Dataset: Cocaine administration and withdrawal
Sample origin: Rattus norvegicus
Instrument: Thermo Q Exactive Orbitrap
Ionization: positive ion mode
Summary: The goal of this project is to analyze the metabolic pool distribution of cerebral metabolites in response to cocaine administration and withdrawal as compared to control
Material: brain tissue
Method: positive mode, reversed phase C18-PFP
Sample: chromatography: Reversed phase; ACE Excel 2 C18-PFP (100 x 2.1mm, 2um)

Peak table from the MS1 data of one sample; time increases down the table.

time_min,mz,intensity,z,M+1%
3.12,376.1,2.8e5,1,22
3.12,234.1,4.4e6,1,10
3.12,217.2,2.0e6,1,11
3.12,239.2,2.3e5,1,12
3.13,822.9,5.1e5,-,-
3.13,658.5,1.8e5,1,55
3.14,822.6,4.2e5,1,58
3.14,663.0,3.9e5,-,-
3.14,757.8,3.2e5,-,-
3.14,758.3,2.1e5,1,22
3.14,606.5,2.1e5,1,16
3.14,694.8,1.6e5,1,25
3.15,90.1,7.8e5,-,-
3.16,716.3,7.9e5,-,-
3.16,597.0,4.4e5,1,8
3.16,752.2,2.5e5,1,28
3.16,895.1,9.3e5,-,-
3.18,307.3,2.7e5,1,23
3.18,719.9,2.2e5,1,54
3.18,520.3,3.9e5,1,24
3.19,901.5,1.6e5,-,-
3.21,902.1,7.4e5,-,-
3.21,722.0,6.4e5,-,-
3.21,601.7,2.8e5,1,20
3.21,785.3,2.4e5,1,42
3.22,763.0,1.5e5,1,59
3.24,223.0,4.1e5,1,14
3.24,206.1,2.2e5,1,17
3.24,719.0,2.2e5,-,-
3.24,898.7,1.8e5,1,25
3.27,192.1,1.7e5,1,23
3.29,564.3,3.0e5,1,25
3.32,151.2,1.5e6,1,16
3.33,150.3,1.8e5,-,-
3.33,782.5,2.4e5,1,31
3.35,924.6,1.8e5,-,-
3.37,608.4,2.1e5,1,33
3.37,313.1,1.9e5,1,31
3.39,760.3,2.3e5,-,-
3.39,817.2,2.8e5,1,38
3.40,816.9,1.7e5,-,-
3.41,204.1,6.2e5,1,16
3.41,247.1,2.3e5,1,17
3.41,263.9,2.0e5,1,22
3.42,470.0,6.3e5,1,23
3.42,453.4,5.2e5,1,31
3.42,475.5,2.1e5,1,30
3.45,335.2,2.0e5,-,-
3.46,596.0,2.2e5,-,-
3.47,198.0,1.0e7,-,-
3.47,199.0,3.5e6,1,15
3.47,182.2,2.6e6,1,16
3.47,203.1,8.5e5,-,-
3.47,382.8,3.9e5,1,38
3.47,204.2,2.9e5,-,-
3.47,270.0,2.7e5,-,-
3.47,167.2,2.6e5,-,-
3.47,594.9,2.5e5,-,-
3.47,596.9,1.9e5,-,-
3.47,594.0,1.6e5,-,-
3.47,181.2,9.7e6,-,-
3.47,180.2,1.3e6,-,-
3.47,360.7,6.3e5,1,36
3.47,135.2,5.0e5,-,-
3.47,377.7,4.2e5,1,40
3.48,151.2,3.1e5,-,-
3.48,708.5,2.9e5,-,-
3.48,238.1,2.6e5,1,18
3.48,737.3,2.0e5,1,69
3.49,850.0,6.9e5,-,-
3.51,920.9,1.5e5,1,27
3.53,357.3,4.1e5,-,-
3.55,389.3,1.7e5,-,-
3.57,204.2,1.5e5,-,-
3.59,379.3,3.4e5,-,-
3.61,913.9,2.3e5,1,40
3.64,817.6,2.0e5,1,31
3.66,401.4,3.9e5,1,9
3.68,280.3,2.0e5,1,27
3.70,150.2,6.4e6,-,-
3.70,151.2,1.6e6,1,11
3.70,298.9,6.6e5,-,-
3.70,182.0,4.4e5,-,-
3.70,167.1,4.1e5,-,-
3.70,300.0,3.2e5,1,27
3.70,166.3,1.6e5,-,-
3.70,901.6,1.5e5,1,43
3.71,149.3,4.4e5,-,-
3.71,423.4,2.8e5,1,33
3.71,298.1,2.0e5,-,-
3.73,180.1,6.5e5,-,-
3.73,378.0,1.8e5,-,-
3.73,377.1,1.7e5,-,-
3.74,163.1,2.3e5,-,-
3.77,445.2,3.5e5,1,9
3.77,446.0,1.5e5,1,11
3.80,243.1,6.1e5,1,18
3.80,340.9,1.6e5,1,26
3.80,171.2,2.0e6,1,11
3.82,467.5,4.2e5,-,-
3.84,206.1,1.6e5,-,-
3.84,779.7,1.6e5,1,26
3.86,318.9,7.4e5,-,-
3.86,301.2,5.3e5,-,-
3.86,603.9,5.3e5,1,51
3.86,302.2,4.0e5,1,33
3.86,320.0,4.0e5,1,27
3.86,489.4,3.6e5,1,10
3.86,300.2,1.6e5,-,-
3.86,334.2,1.5e5,1,27
3.91,511.5,3.8e5,-,-
3.91,306.2,2.3e5,1,16
3.91,972.8,2.1e5,1,40
3.92,212.0,1.8e5,1,25
3.95,533.5,3.0e5,-,-
3.96,220.0,2.4e5,1,19
3.99,555.5,3.2e5,1,15
4.01,366.3,1.6e6,1,25
4.02,768.2,1.9e5,-,-
4.03,768.6,3.1e5,1,17
4.03,577.4,2.3e5,1,15
4.03,773.8,1.8e5,-,-
4.04,957.2,2.5e5,1,49
4.05,952.7,1.8e5,1,11
4.06,952.2,1.8e5,-,-
4.08,195.9,2.6e5,-,-
4.09,420.4,1.6e5,-,-
4.10,139.2,2.1e6,1,9
4.10,212.0,6.9e5,1,26
4.10,195.2,2.8e5,-,-
4.10,211.4,1.8e5,-,-
4.12,846.2,2.4e5,-,-
4.12,840.8,2.3e5,1,35
4.13,908.4,1.9e5,1,79
4.15,449.9,2.5e5,-,-
4.15,665.5,1.5e5,1,20
4.15,95.9,1.5e5,-,-
4.18,464.5,2.1e5,-,-
4.19,811.5,2.1e5,-,-
4.19,939.5,2.0e5,1,49
4.20,806.1,3.1e5,-,-
4.20,811.9,2.5e5,-,-
4.20,939.1,2.5e5,1,39
4.20,928.1,2.4e5,1,21
4.20,479.2,2.0e5,-,-
4.21,864.9,2.3e5,1,14
4.21,869.7,2.2e5,-,-
4.22,870.4,3.8e5,1,33
4.22,932.5,3.4e5,1,71
4.22,864.5,2.6e5,1,42
4.23,493.9,2.6e5,-,-
4.25,508.5,2.3e5,-,-
4.28,966.5,5.9e5,-,-
4.28,523.2,2.0e5,-,-
4.29,977.7,1.6e6,1,12
4.29,972.2,1.1e6,-,-
4.29,979.2,4.0e5,1,49
4.29,161.1,1.9e5,-,-
4.29,973.7,1.8e5,1,51
4.29,966.0,1.8e5,-,-
4.30,538.0,3.7e5,-,-
4.32,552.7,2.5e5,-,-
4.34,567.2,2.8e5,-,-
4.36,581.9,2.4e5,1,12
4.39,920.4,9.0e5,-,-
4.39,977.1,3.7e5,-,-
4.39,909.0,3.5e5,1,23
4.39,988.1,2.2e5,-,-
4.40,909.4,6.1e5,-,-
4.40,914.7,6.1e5,1,30
4.40,921.0,3.9e5,1,87
4.43,982.3,5.1e5,-,-
4.43,971.2,3.1e5,1,17
4.43,984.3,1.9e5,-,-
4.44,976.6,2.1e5,1,65
4.44,95.8,1.8e5,-,-
4.44,496.1,1.6e5,1,34
4.45,96.8,1.1e6,1,3
4.45,507.1,1.8e5,1,36
4.47,518.1,1.6e5,1,16
4.48,242.0,2.4e6,1,13
4.48,225.2,1.0e6,-,-
4.48,256.1,2.8e5,-,-
4.48,256.8,2.0e5,1,20
4.48,465.5,1.9e5,1,24
4.48,803.7,1.9e5,-,-
4.49,798.0,1.6e5,-,-
4.49,226.1,1.3e6,-,-
4.49,227.1,4.3e5,1,17
4.50,209.2,4.0e5,-,-
4.50,199.2,3.3e5,1,22
4.50,540.0,1.9e5,1,40
4.52,551.1,1.6e5,1,33
4.53,562.1,2.2e5,1,35
4.55,256.0,1.8e5,-,-
4.56,595.2,1.8e5,1,23
4.58,617.1,1.6e5,-,-
4.60,628.1,1.6e5,1,31
4.60,515.1,1.5e5,1,38
4.61,223.1,2.0e5,1,23
4.65,559.0,1.9e5,-,-
4.65,550.2,1.5e5,1,53
4.66,568.1,1.6e5,1,20
4.67,576.7,2.6e5,1,42
4.68,585.5,2.6e5,1,41
4.69,594.3,3.6e5,1,30
4.69,603.1,2.5e5,1,46
4.70,256.0,8.9e5,1,17
4.70,239.2,2.9e5,-,-
4.70,611.8,2.2e5,1,54
4.71,620.6,1.7e5,-,-
4.73,158.2,8.0e5,1,14
4.73,549.7,2.0e5,1,42
4.74,396.1,3.1e5,1,22
4.76,228.2,1.7e5,-,-
4.78,279.2,2.9e5,1,20
4.79,244.2,2.5e5,1,22
4.86,225.3,6.3e5,1,18
4.88,186.2,2.5e5,-,-
4.96,209.2,5.7e5,1,20
4.96,116.2,2.2e5,-,-
4.97,179.2,9.9e5,-,-
4.98,468.1,5.8e5,1,27
5.03,300.1,1.7e5,-,-
5.04,102.2,4.4e5,-,-
5.04,164.9,1.5e5,-,-
5.05,330.1,3.0e5,1,22
5.05,234.0,2.2e5,-,-
5.05,217.1,2.6e5,-,-
5.06,306.2,6.4e6,1,17
5.06,289.1,1.1e6,1,16
5.06,311.3,3.7e5,1,19
5.07,288.5,3.1e5,-,-
5.08,284.0,1.6e5,1,25
5.09,262.0,6.3e5,1,15
5.09,245.1,2.8e5,-,-
5.10,540.2,3.3e5,1,39
5.10,342.0,2.3e5,-,-
5.11,246.1,7.0e5,1,16
5.11,277.9,5.0e5,1,17
5.11,229.2,3.2e5,1,21
5.11,283.2,2.6e5,-,-
5.11,228.5,1.9e5,-,-
5.14,354.2,4.3e5,1,26
5.14,260.0,2.1e5,-,-
5.14,359.3,2.0e5,1,33
5.15,324.4,2.5e6,1,21
5.15,346.3,2.2e5,1,34
5.17,332.0,5.8e5,1,22
5.17,337.3,2.9e5,1,24
5.17,235.2,2.0e5,-,-
5.17,612.1,1.9e5,1,42
5.18,426.2,5.9e5,1,29
5.18,642.2,1.5e5,1,51
5.24,378.2,1.6e7,1,19
5.24,361.0,4.2e6,1,20
5.24,383.4,1.4e6,1,20
5.24,329.9,4.7e5,1,23
5.24,289.0,2.1e5,-,-
5.24,313.1,2.1e5,-,-
5.24,335.2,1.9e5,-,-
5.26,334.1,5.2e5,-,-
5.26,279.1,5.0e5,1,15
5.26,339.4,2.1e5,-,-
5.26,272.0,2.0e5,-,-
5.30,87.1,4.9e5,1,8
5.31,290.1,3.0e5,1,22
5.32,252.2,1.8e5,1,26
5.32,206.2,1.7e5,-,-
5.34,304.0,2.5e5,1,22
5.36,432.5,4.1e5,-,-
5.36,542.4,1.7e5,1,36
5.37,450.2,1.9e7,1,25
5.37,433.1,4.8e6,1,23
5.37,455.4,2.6e6,1,23
5.37,522.2,1.7e5,-,-
5.37,492.1,1.7e5,1,36
5.41,494.4,2.0e5,1,39
5.43,544.4,2.0e5,1,32
5.44,502.3,1.5e5,1,33
5.45,478.3,2.5e5,1,32
5.45,520.4,2.5e5,-,-
5.45,399.4,2.1e5,1,28
5.46,394.2,4.6e5,1,31
5.47,522.3,1.3e7,1,29
5.47,505.2,2.3e6,1,29
5.47,527.5,1.9e6,1,28
5.47,504.5,4.2e5,-,-
5.47,564.1,1.8e5,1,29
5.48,370.2,5.0e5,1,29
5.48,375.4,1.9e5,1,40
5.49,96.9,2.0e5,-,-
5.51,346.2,3.4e5,1,23
5.51,480.2,2.3e5,-,-
5.51,642.3,1.5e5,1,36
5.52,496.4,2.7e5,1,26
5.54,396.1,1.2e6,1,23
5.54,401.4,3.9e5,1,28
5.55,594.3,1.3e7,1,30
5.55,599.6,2.0e6,1,34
5.55,577.2,1.3e6,1,35
5.55,522.4,6.0e5,1,33
5.55,480.3,5.8e5,1,23
5.55,320.2,3.9e5,1,29
5.55,502.4,2.5e5,1,24
5.55,544.4,2.2e5,1,31
5.55,576.5,1.6e5,-,-
5.57,372.1,1.0e6,1,21
5.57,377.4,3.1e5,-,-
5.58,296.2,2.5e5,1,32
5.61,456.2,2.9e5,1,31
5.63,346.2,1.8e5,-,-
5.64,666.3,5.0e6,1,37
5.64,671.6,1.4e6,1,43
5.64,649.2,5.7e5,1,62
5.66,348.1,4.8e5,1,28
5.66,322.1,3.3e5,1,24
5.66,327.3,2.1e5,1,23
5.66,353.4,2.0e5,1,29
5.68,734.9,2.1e5,-,-
5.69,374.1,2.3e6,1,19
5.69,379.3,8.9e5,1,22
5.69,735.8,3.2e5,1,46
5.69,357.2,2.0e5,1,34
5.70,348.2,3.1e5,-,-
5.70,353.3,2.5e5,-,-
5.70,651.3,1.6e5,-,-
5.74,738.4,2.3e6,1,42
5.74,378.3,5.7e5,-,-
5.74,743.7,2.2e5,1,42
5.74,369.9,1.5e5,-,-
5.77,300.2,2.3e5,1,23
5.84,810.4,3.4e5,1,53
5.84,414.4,2.7e5,1,15
5.85,609.3,1.6e5,-,-
5.86,608.4,1.7e5,-,-
5.86,391.1,5.9e5,1,23
5.86,413.4,2.2e5,-,-
5.87,381.4,4.4e5,1,30
5.87,371.1,1.5e5,1,37
5.88,376.1,1.5e6,1,28
5.88,738.8,6.2e5,1,40
5.88,388.0,5.8e5,1,24
5.88,359.2,1.9e5,1,24
5.88,160.9,1.8e5,1,14
5.88,375.5,1.6e5,-,-
5.95,806.7,8.8e6,1,17
5.95,411.5,1.5e6,-,-
5.95,417.4,5.6e5,1,29
5.95,453.9,4.4e5,1,31
5.95,495.9,1.5e5,1,22
5.95,811.0,9.9e6,1,48
5.95,185.1,2.6e5,-,-
5.95,826.6,1.9e5,1,27
5.96,395.2,1.5e7,1,22
5.96,804.8,1.4e7,-,-
5.96,810.1,1.3e6,-,-
5.96,411.8,6.1e5,1,25
5.96,626.0,5.8e5,-,-
5.96,802.6,3.6e5,-,-
5.96,620.5,3.3e5,1,48
5.96,265.0,2.5e5,1,20
5.96,153.2,2.3e5,1,7
5.96,603.6,1.7e5,1,42
5.97,805.1,1.8e7,-,-
5.97,623.5,2.5e6,-,-
5.97,624.6,2.2e6,1,57
5.97,819.2,3.5e5,1,48
5.97,619.3,2.3e5,-,-
5.97,896.8,2.3e5,1,61
5.97,818.2,1.7e5,-,-
5.97,503.2,2.2e5,1,31
5.99,172.9,9.4e5,-,-
5.99,204.8,6.4e5,-,-
5.99,174.9,5.8e5,-,-
5.99,206.7,3.9e5,-,-
5.99,326.7,3.6e5,-,-
5.99,330.8,3.4e5,1,26
5.99,177.0,3.0e5,-,-
5.99,208.7,2.8e5,-,-
5.99,204.1,2.2e5,-,-
5.99,330.0,1.7e5,-,-
5.99,332.8,1.5e5,1,35
6.00,328.8,3.7e5,-,-
6.01,161.0,1.9e5,-,-
6.14,338.4,2.3e5,1,21
6.17,282.7,1.7e5,-,-
6.18,186.9,1.5e5,-,-
6.20,608.3,2.1e5,1,48
6.25,153.1,1.5e5,-,-
6.26,181.0,3.7e5,-,-
6.26,139.1,3.0e5,-,-
6.26,204.7,2.2e5,-,-
6.27,145.2,4.9e5,-,-
6.27,180.3,2.0e5,-,-
6.28,125.1,2.3e5,1,10
6.28,182.0,2.6e5,1,23
6.30,195.2,2.3e5,-,-
6.31,195.8,1.0e6,1,14
6.32,96.8,5.5e5,1,4
